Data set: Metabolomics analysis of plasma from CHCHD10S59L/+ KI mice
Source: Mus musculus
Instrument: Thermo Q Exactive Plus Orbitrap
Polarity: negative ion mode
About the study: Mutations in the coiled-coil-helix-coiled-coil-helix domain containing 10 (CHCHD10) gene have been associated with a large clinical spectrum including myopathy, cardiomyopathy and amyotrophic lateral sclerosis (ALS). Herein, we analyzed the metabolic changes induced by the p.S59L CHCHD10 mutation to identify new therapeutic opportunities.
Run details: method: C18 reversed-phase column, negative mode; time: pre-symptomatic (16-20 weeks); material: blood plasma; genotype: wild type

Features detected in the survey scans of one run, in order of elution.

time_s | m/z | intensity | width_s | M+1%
567 | 118.926 | 3.5e5 | 5 | -
567 | 196.098 | 1.9e5 | 3 | -
567 | 402.233 | 4.2e5 | 6 | 17
567 | 455.150 | 2.8e5 | 3 | 28
567 | 423.227 | 1.6e5 | 6 | 29
567 | 359.175 | 1.6e5 | 3 | -
567 | 285.182 | 6.1e5 | 3 | 18
567 | 259.119 | 2.5e5 | 6 | 21
567 | 336.105 | 2.4e5 | 3 | 21
567 | 244.156 | 1.6e5 | 4 | -
567 | 233.139 | 1.5e5 | 4 | -
567 | 373.178 | 3.0e5 | 3 | 21
567 | 391.201 | 2.1e5 | 6 | 26
568 | 433.256 | 7.6e5 | 4 | 27
568 | 487.176 | 2.5e5 | 6 | 32
568 | 210.150 | 9.7e5 | 3 | 14
568 | 185.081 | 3.8e5 | 7 | 10
568 | 322.128 | 3.3e5 | 3 | 13
568 | 268.156 | 1.6e5 | 3 | -
568 | 113.925 | 8.8e5 | 44 | -
568 | 365.086 | 6.7e5 | 3 | 19
568 | 229.108 | 3.0e5 | 4 | 15
569 | 273.089 | 1.7e5 | 9 | -
569 | 231.087 | 4.5e5 | 5 | 13
569 | 156.102 | 3.3e5 | 10 | -
569 | 103.919 | 4.4e5 | 16 | -
570 | 248.961 | 7.2e5 | 44 | -
570 | 200.092 | 4.1e5 | 10 | 13
570 | 230.082 | 2.9e5 | 3 | -
570 | 180.972 | 5.9e5 | 45 | -
570 | 221.082 | 4.7e5 | 4 | 15
570 | 329.123 | 4.1e5 | 4 | 19
571 | 220.098 | 1.5e5 | 4 | -
571 | 207.043 | 1.7e5 | 5 | -
571 | 313.130 | 1.6e5 | 5 | -
571 | 93.033 | 1.5e5 | 5 | -
571 | 324.182 | 1.6e5 | 4 | -
572 | 299.162 | 7.2e5 | 4 | 15
572 | 184.915 | 2.2e5 | 44 | -
572 | 258.172 | 1.8e5 | 4 | -
572 | 316.948 | 3.7e5 | 40 | -
572 | 211.097 | 3.3e5 | 16 | -
572 | 113.023 | 3.1e5 | 190 | -
572 | 102.956 | 5.1e5 | 61 | -
572 | 323.198 | 5.0e5 | 4 | 18
572 | 92.025 | 2.3e5 | 1 | -
572 | 143.034 | 2.0e5 | 70 | -
573 | 213.964 | 8.4e5 | 13 | -
573 | 152.034 | 1.6e5 | 3 | -
573 | 244.155 | 3.3e5 | 3 | -
573 | 306.060 | 1.5e5 | 3 | -
574 | 375.206 | 8.3e5 | 3 | -
574 | 471.181 | 7.4e5 | 3 | 37
574 | 453.223 | 4.0e5 | 3 | 23
574 | 92.025 | 3.6e5 | 1 | -
574 | 118.926 | 4.0e5 | 3 | -
574 | 339.229 | 3.2e5 | 3 | -
574 | 321.219 | 2.2e5 | 2 | -
574 | 108.020 | 3.4e5 | 5 | -
574 | 168.102 | 3.0e5 | 4 | -
574 | 171.982 | 2.7e5 | 3 | -
574 | 325.152 | 1.5e5 | 3 | -
574 | 159.102 | 7.3e5 | 3 | 9
574 | 257.101 | 5.7e5 | 3 | 13
574 | 288.956 | 4.7e5 | 5 | -
574 | 370.915 | 3.4e5 | 5 | -
574 | 311.112 | 2.6e5 | 3 | -
574 | 377.203 | 2.2e5 | 3 | 34
574 | 166.924 | 2.0e5 | 44 | -
574 | 294.102 | 1.7e5 | 3 | -
575 | 92.025 | 5.4e5 | 2 | -
575 | 225.114 | 3.1e5 | 4 | -
575 | 178.948 | 1.7e5 | 46 | -
575 | 290.953 | 1.7e5 | 5 | -
575 | 376.210 | 1.6e5 | 3 | -
575 | 157.086 | 4.1e5 | 4 | -
575 | 171.982 | 2.6e5 | 4 | -
575 | 153.043 | 1.6e5 | 2 | -
575 | 360.955 | 1.0e6 | 6 | -
575 | 234.077 | 3.1e5 | 9 | -
575 | 293.126 | 2.1e5 | 3 | -
575 | 552.971 | 1.8e5 | 3 | -
575 | 79.956 | 1.7e5 | 5 | -
576 | 110.975 | 5.7e5 | 6 | -
576 | 428.943 | 5.0e5 | 6 | -
576 | 434.960 | 4.2e5 | 6 | -
576 | 245.103 | 2.3e5 | 4 | -
576 | 496.930 | 2.2e5 | 6 | -
576 | 246.887 | 1.6e5 | 42 | -
576 | 254.067 | 6.2e5 | 3 | -
576 | 164.927 | 4.8e5 | 45 | -
576 | 244.028 | 3.0e5 | 8 | -
576 | 502.947 | 2.5e5 | 1 | -
576 | 231.087 | 2.8e5 | 4 | -
577 | 114.933 | 6.8e5 | 50 | -
577 | 268.156 | 4.6e5 | 3 | -
577 | 190.087 | 1.8e5 | 7 | -
577 | 355.224 | 2.6e5 | 4 | -
577 | 245.140 | 5.6e5 | 5 | -
577 | 193.050 | 1.9e5 | 3 | -
577 | 219.951 | 1.8e5 | 62 | -
578 | 255.085 | 5.5e5 | 3 | -
578 | 227.092 | 2.1e5 | 4 | -
578 | 137.023 | 5.4e5 | 6 | -
578 | 304.915 | 2.2e5 | 42 | -
578 | 559.234 | 1.6e5 | 2 | -
578 | 310.932 | 4.4e5 | 43 | -
579 | 378.919 | 2.9e5 | 5 | -
579 | 118.926 | 3.5e5 | 3 | -
579 | 323.137 | 1.6e5 | 3 | -
579 | 486.212 | 3.0e5 | 3 | 34
580 | 144.923 | 9.8e5 | 3 | -
580 | 92.025 | 1.6e5 | 4 | -
580 | 197.118 | 1.5e5 | 4 | -
580 | 311.162 | 3.2e5 | 4 | -
581 | 258.171 | 3.8e5 | 3 | -
581 | 557.218 | 5.8e5 | 3 | 22
581 | 213.113 | 4.5e5 | 4 | -
581 | 325.214 | 3.2e5 | 2 | -
581 | 289.023 | 3.2e5 | 5 | -
581 | 414.153 | 3.2e5 | 3 | -
581 | 313.177 | 2.6e5 | 4 | -
581 | 436.135 | 2.5e5 | 4 | -
581 | 381.240 | 2.3e5 | 5 | -
581 | 223.074 | 2.0e5 | 4 | -
581 | 153.091 | 1.9e5 | 3 | -
581 | 453.105 | 1.5e5 | 3 | -
582 | 361.190 | 9.6e5 | 3 | 23
582 | 253.106 | 3.3e5 | 3 | -
582 | 255.073 | 2.7e5 | 5 | -
582 | 111.019 | 2.5e5 | 10 | -
582 | 229.108 | 2.5e5 | 4 | -
582 | 201.113 | 2.3e5 | 6 | -
582 | 71.012 | 1.9e5 | 5 | -
582 | 318.041 | 6.3e5 | 5 | -
582 | 287.023 | 4.7e5 | 4 | -
582 | 329.161 | 3.2e5 | 4 | -
582 | 123.080 | 3.2e5 | 4 | -
582 | 175.097 | 3.0e5 | 14 | -
582 | 256.119 | 2.8e5 | 7 | -
582 | 388.209 | 2.2e5 | 4 | -
582 | 439.207 | 1.9e5 | 3 | -
582 | 340.041 | 1.8e5 | 5 | -
582 | 451.105 | 1.6e5 | 4 | -
582 | 373.225 | 1.6e5 | 4 | -
582 | 239.060 | 1.5e5 | 4 | -
582 | 169.086 | 5.3e5 | 4 | -
582 | 328.026 | 1.9e5 | 3 | -
582 | 197.082 | 1.7e5 | 6 | -
582 | 612.824 | 1.7e5 | 2 | -
582 | 355.011 | 1.5e5 | 6 | -
582 | 428.114 | 1.0e6 | 3 | 25
582 | 309.005 | 9.3e5 | 4 | 11
582 | 343.188 | 4.0e5 | 5 | -
582 | 229.127 | 2.8e5 | 6 | -
582 | 190.104 | 2.7e5 | 4 | -
582 | 304.026 | 2.7e5 | 5 | -
582 | 513.319 | 2.5e5 | 4 | -
582 | 645.219 | 2.4e5 | 3 | -
582 | 141.091 | 2.0e5 | 3 | -
583 | 225.053 | 1.0e6 | 4 | 11
583 | 332.021 | 9.9e5 | 5 | 17
583 | 267.039 | 4.7e5 | 6 | -
583 | 262.011 | 4.0e5 | 5 | 19
583 | 245.056 | 3.0e5 | 5 | -
583 | 431.123 | 2.3e5 | 3 | -
583 | 457.123 | 2.3e5 | 4 | -
583 | 97.065 | 2.1e5 | 3 | -
583 | 509.136 | 1.9e5 | 5 | -
583 | 463.067 | 1.9e5 | 4 | -
583 | 638.201 | 1.8e5 | 3 | -
583 | 375.204 | 1.8e5 | 3 | -
583 | 289.130 | 1.7e5 | 5 | -
583 | 324.055 | 2.7e5 | 4 | -
583 | 651.236 | 2.6e5 | 3 | -
583 | 293.041 | 2.1e5 | 6 | -
583 | 181.050 | 2.0e5 | 5 | -
583 | 454.239 | 1.9e5 | 3 | -
583 | 357.011 | 1.5e5 | 4 | -
583 | 339.038 | 1.1e6 | 6 | -
583 | 345.055 | 1.0e6 | 6 | 16
583 | 75.007 | 9.1e5 | 63 | -
583 | 407.025 | 4.1e5 | 6 | -
583 | 348.998 | 3.4e5 | 4 | -
583 | 361.151 | 3.0e5 | 5 | -
583 | 513.228 | 2.8e5 | 3 | -
583 | 269.140 | 2.6e5 | 6 | -
583 | 503.120 | 2.3e5 | 4 | -
583 | 263.004 | 2.0e5 | 3 | -
583 | 496.102 | 1.9e5 | 3 | -
583 | 342.981 | 1.6e5 | 4 | -
584 | 295.167 | 2.1e5 | 3 | -
584 | 413.042 | 2.9e5 | 7 | -
584 | 387.251 | 2.0e5 | 3 | -
584 | 400.008 | 2.3e5 | 5 | -
584 | 335.026 | 1.6e5 | 7 | -
585 | 119.034 | 7.6e5 | 51 | -
585 | 419.076 | 2.1e5 | 3 | -
585 | 318.204 | 5.4e5 | 4 | 16
585 | 299.162 | 3.0e5 | 11 | -
586 | 107.049 | 4.4e5 | 7 | -
586 | 257.103 | 1.6e5 | 5 | -
586 | 213.074 | 4.1e5 | 9 | -
586 | 144.923 | 1.0e6 | 7 | -
586 | 145.050 | 8.8e5 | 74 | -
586 | 189.002 | 8.1e5 | 7 | 10
586 | 326.123 | 1.7e5 | 3 | -
586 | 296.078 | 1.6e5 | 3 | -
587 | 254.995 | 5.6e5 | 6 | -
587 | 322.982 | 1.6e5 | 4 | -
587 | 484.233 | 1.6e5 | 3 | 26
587 | 271.130 | 3.9e5 | 9 | 15
587 | 254.101 | 2.4e5 | 3 | -
587 | 421.197 | 1.9e5 | 3 | -
587 | 311.198 | 1.9e5 | 4 | -
587 | 215.129 | 1.5e5 | 7 | -
588 | 272.898 | 3.3e5 | 5 | -
588 | 270.901 | 2.9e5 | 5 | -
588 | 226.145 | 4.7e5 | 3 | 13
588 | 357.240 | 1.5e5 | 3 | -
588 | 189.113 | 2.3e5 | 4 | -
588 | 277.106 | 1.6e5 | 5 | -
588 | 114.933 | 6.5e5 | 23 | -
588 | 119.034 | 5.9e5 | 3 | -
588 | 162.055 | 2.7e5 | 3 | -
589 | 255.124 | 9.8e5 | 4 | -
589 | 339.104 | 1.7e5 | 4 | -
589 | 203.128 | 5.8e5 | 4 | 13
589 | 271.117 | 5.4e5 | 4 | 13
589 | 165.978 | 2.6e5 | 16 | -
589 | 253.145 | 2.4e5 | 2 | -
589 | 259.119 | 7.0e5 | 4 | 14
589 | 307.078 | 2.9e5 | 5 | 18
589 | 301.061 | 2.1e5 | 4 | -
589 | 225.113 | 3.1e5 | 6 | -
589 | 109.028 | 2.4e5 | 9 | -
590 | 525.228 | 4.0e5 | 3 | 23
590 | 451.208 | 2.6e5 | 3 | -
590 | 373.190 | 6.4e5 | 4 | 19
590 | 118.926 | 3.4e5 | 1 | -
590 | 280.117 | 2.6e5 | 3 | -
590 | 154.022 | 2.6e5 | 11 | -
590 | 400.209 | 2.2e5 | 5 | -
591 | 118.926 | 3.8e5 | 4 | -
591 | 152.034 | 2.2e5 | 5 | -
591 | 265.106 | 8.1e5 | 4 | 12
591 | 460.213 | 5.3e5 | 3 | 26
591 | 87.007 | 3.6e5 | 70 | -
591 | 336.144 | 1.9e5 | 2 | -
591 | 333.094 | 1.7e5 | 3 | -
591 | 461.167 | 1.6e5 | 3 | -
592 | 268.156 | 1.0e6 | 3 | 13
592 | 290.069 | 1.7e5 | 5 | -
592 | 194.045 | 3.8e5 | 4 | -
592 | 331.180 | 3.5e5 | 3 | 17
592 | 427.155 | 3.1e5 | 2 | 28
592 | 433.115 | 2.9e5 | 4 | 26
592 | 211.097 | 7.7e5 | 4 | -
592 | 295.203 | 1.8e5 | 3 | -
593 | 426.204 | 2.6e5 | 4 | 28
593 | 223.084 | 2.1e5 | 5 | -
593 | 381.107 | 1.8e5 | 3 | -
593 | 177.055 | 1.6e5 | 4 | -
593 | 372.193 | 2.5e5 | 3 | -
593 | 173.118 | 6.4e5 | 3 | 15
594 | 253.051 | 4.5e5 | 3 | 21
594 | 460.319 | 1.6e5 | 3 | -
595 | 387.251 | 5.1e5 | 4 | 26
595 | 178.050 | 4.7e5 | 3 | -
595 | 308.112 | 3.8e5 | 5 | -
595 | 227.129 | 4.5e5 | 4 | 18
595 | 118.926 | 3.2e5 | 2 | -
595 | 319.203 | 2.3e5 | 4 | -
595 | 134.060 | 6.4e5 | 3 | 9
595 | 200.129 | 2.0e5 | 4 | -
596 | 297.135 | 4.3e5 | 4 | 14
596 | 215.092 | 6.4e5 | 7 | 14
597 | 118.926 | 3.5e5 | 1 | -
597 | 399.251 | 2.6e5 | 4 | -
597 | 296.148 | 2.2e5 | 3 | -
597 | 340.138 | 2.2e5 | 8 | -
598 | 299.198 | 9.6e5 | 3 | 18
598 | 245.103 | 4.5e5 | 4 | -
598 | 255.114 | 4.4e5 | 3 | -
598 | 443.288 | 3.1e5 | 11 | -
598 | 245.140 | 2.2e5 | 4 | -
598 | 168.139 | 1.5e5 | 3 | -
598 | 153.055 | 3.3e5 | 3 | -
598 | 111.080 | 2.1e5 | 4 | -
598 | 141.091 | 1.8e5 | 3 | -
598 | 341.209 | 8.5e5 | 3 | 16
598 | 155.071 | 6.4e5 | 3 | -
598 | 253.070 | 5.1e5 | 3 | 13
598 | 146.960 | 4.9e5 | 24 | -
598 | 280.117 | 2.7e5 | 3 | -
598 | 273.135 | 2.6e5 | 10 | 19
599 | 257.140 | 4.1e5 | 6 | -
599 | 494.217 | 3.1e5 | 4 | 22
599 | 471.181 | 1.9e5 | 6 | 28
599 | 357.240 | 4.9e5 | 4 | 24
599 | 167.107 | 2.3e5 | 4 | -
599 | 118.926 | 2.8e5 | 2 | -
599 | 271.119 | 2.5e5 | 6 | -
599 | 397.149 | 1.7e5 | 3 | -
599 | 343.224 | 2.4e5 | 3 | -
600 | 375.167 | 6.9e5 | 4 | 20
600 | 454.222 | 1.6e5 | 3 | -
600 | 258.171 | 2.2e5 | 4 | -
601 | 118.926 | 3.0e5 | 1 | -
601 | 355.225 | 5.3e5 | 4 | -
601 | 333.183 | 5.4e5 | 4 | 21
602 | 225.113 | 9.2e5 | 4 | 14
602 | 231.124 | 4.4e5 | 7 | 14
603 | 360.240 | 3.3e5 | 4 | 23
603 | 387.251 | 1.8e5 | 4 | -
603 | 118.926 | 3.5e5 | 2 | -
604 | 475.183 | 2.4e5 | 4 | 29
604 | 314.071 | 2.2e5 | 2 | -
604 | 119.034 | 6.1e5 | 74 | -
604 | 199.097 | 4.0e5 | 4 | 14
604 | 118.926 | 3.5e5 | 2 | -
604 | 335.024 | 1.9e5 | 7 | -
604 | 344.103 | 1.7e5 | 3 | -
604 | 178.050 | 6.6e5 | 4 | -
604 | 134.060 | 5.4e5 | 4 | 9
604 | 193.035 | 5.0e5 | 4 | -
604 | 350.120 | 4.8e5 | 4 | 19
604 | 236.127 | 2.2e5 | 4 | -
604 | 155.107 | 1.7e5 | 4 | -
604 | 418.108 | 1.6e5 | 3 | -
605 | 169.086 | 3.8e5 | 4 | -
605 | 417.261 | 4.0e5 | 13 | 21
605 | 237.074 | 1.6e5 | 3 | -
605 | 325.177 | 1.7e5 | 5 | -
605 | 275.151 | 4.6e5 | 6 | 17
605 | 386.239 | 2.5e5 | 18 | 21
606 | 227.090 | 6.1e5 | 3 | 10
607 | 200.092 | 2.3e5 | 10 | -
607 | 307.117 | 1.6e5 | 3 | -
607 | 285.135 | 6.9e5 | 4 | 18
607 | 245.103 | 5.2e5 | 4 | 15
607 | 118.926 | 3.6e5 | 2 | -
607 | 345.196 | 4.8e5 | 3 | 19
607 | 441.171 | 4.6e5 | 4 | 32
607 | 321.149 | 1.9e5 | 4 | -
608 | 229.108 | 3.8e5 | 4 | 21
608 | 156.102 | 1.7e5 | 8 | -
608 | 117.918 | 6.0e5 | 34 | -
608 | 257.140 | 5.9e5 | 4 | -
608 | 259.155 | 1.6e5 | 4 | -
608 | 153.018 | 5.1e5 | 6 | -
608 | 270.172 | 3.5e5 | 4 | -
609 | 259.119 | 3.8e5 | 4 | -
609 | 146.960 | 4.8e5 | 4 | -
609 | 253.070 | 1.5e5 | 3 | -
609 | 623.419 | 2.0e5 | 4 | 41
609 | 286.167 | 1.6e5 | 5 | -
610 | 462.229 | 2.7e5 | 9 | -
610 | 357.240 | 2.6e5 | 3 | -
610 | 428.227 | 2.0e5 | 4 | 24
610 | 118.926 | 3.4e5 | 3 | -
610 | 282.172 | 2.1e5 | 3 | -
611 | 361.243 | 2.9e5 | 4 | 17
611 | 221.059 | 2.7e5 | 4 | -
611 | 185.081 | 2.1e5 | 7 | -
611 | 311.151 | 1.9e5 | 5 | -
612 | 397.235 | 1.7e5 | 7 | -
612 | 321.183 | 2.6e5 | 4 | 24
612 | 263.091 | 2.5e5 | 3 | -
613 | 117.918 | 6.2e5 | 2 | -
613 | 393.202 | 3.1e5 | 3 | -
613 | 349.177 | 2.8e5 | 3 | 30
613 | 589.435 | 1.8e5 | 3 | 40
613 | 291.122 | 6.1e5 | 4 | 16
613 | 245.140 | 6.0e5 | 4 | 17
613 | 316.213 | 1.9e5 | 8 | 21
613 | 228.124 | 1.8e5 | 10 | -
614 | 118.926 | 3.9e5 | 2 | -
614 | 211.097 | 2.6e5 | 4 | -
614 | 365.172 | 2.1e5 | 4 | -
614 | 117.918 | 6.7e5 | 2 | -
614 | 239.090 | 5.2e5 | 3 | -
614 | 61.987 | 3.2e5 | 50 | -
614 | 259.155 | 2.9e5 | 3 | -
614 | 444.218 | 2.5e5 | 3 | 32
614 | 307.078 | 1.8e5 | 3 | -
615 | 285.135 | 6.2e5 | 4 | 16
615 | 288.161 | 2.6e5 | 3 | 31
615 | 168.989 | 1.7e5 | 21 | -
615 | 248.093 | 1.6e5 | 6 | -
615 | 332.220 | 1.6e5 | 4 | -
616 | 227.129 | 6.3e5 | 6 | 12
616 | 214.108 | 1.7e5 | 13 | -
616 | 307.117 | 1.7e5 | 3 | -
616 | 329.161 | 2.9e5 | 9 | 21
616 | 274.138 | 1.7e5 | 4 | -
616 | 295.117 | 3.3e5 | 4 | 17
617 | 199.097 | 3.8e5 | 4 | 13
617 | 313.178 | 4.0e5 | 9 | 31
617 | 347.162 | 2.1e5 | 9 | -
